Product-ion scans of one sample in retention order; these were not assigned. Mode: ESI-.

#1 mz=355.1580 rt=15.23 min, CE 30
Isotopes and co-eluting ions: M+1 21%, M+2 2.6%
84.9387 3
88.0402 3
99.9257 41
100.9335 6
115.9207 23
116.9284 85
343.1586 5
355.1584 100

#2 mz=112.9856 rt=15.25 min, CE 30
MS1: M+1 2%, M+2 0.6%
65.2039 87
65.7117 89
74.6340 96
77.5980 88
90.1598 97
91.1667 100
91.2933 93

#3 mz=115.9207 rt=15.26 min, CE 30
67.8165 100
77.4879 12
84.6784 11
97.4386 51

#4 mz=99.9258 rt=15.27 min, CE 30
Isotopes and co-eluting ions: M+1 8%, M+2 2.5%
67.9554 3
72.9930 2
83.9309 1
99.9256 100

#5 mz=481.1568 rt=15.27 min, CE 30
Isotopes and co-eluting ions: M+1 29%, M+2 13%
96.9599 100
192.8453 11
193.1681 9
268.7934 10
357.7552 11
386.7085 11
419.1170 12
435.1517 33

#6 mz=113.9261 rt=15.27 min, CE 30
68.5815 96
68.5853 100

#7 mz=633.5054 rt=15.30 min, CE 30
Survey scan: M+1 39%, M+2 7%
61.9883 100

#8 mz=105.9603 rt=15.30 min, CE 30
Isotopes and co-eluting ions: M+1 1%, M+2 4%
52.1585 96
71.9278 100
74.2645 87
78.3733 79
79.1637 84
93.9538 92
103.2963 92

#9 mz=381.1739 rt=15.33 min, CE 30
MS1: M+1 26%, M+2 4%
84.9385 5
99.9256 57
100.9335 4
115.9204 35
116.9283 95
212.8222 3
257.2350 3
369.1760 3
381.1736 100

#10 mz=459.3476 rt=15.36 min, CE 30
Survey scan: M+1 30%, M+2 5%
51.0408 6
67.9966 7
150.0682 7
163.0763 53
164.0807 2
295.2628 6
459.3476 100

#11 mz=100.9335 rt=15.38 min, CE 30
57.1344 85
63.9535 96
65.1809 94
94.3012 100

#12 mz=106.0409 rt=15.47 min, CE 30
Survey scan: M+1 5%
58.1465 90
62.9265 93
64.0051 87
82.1428 91
100.1371 100

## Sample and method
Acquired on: Thermo Scientific Q Exactive Plus
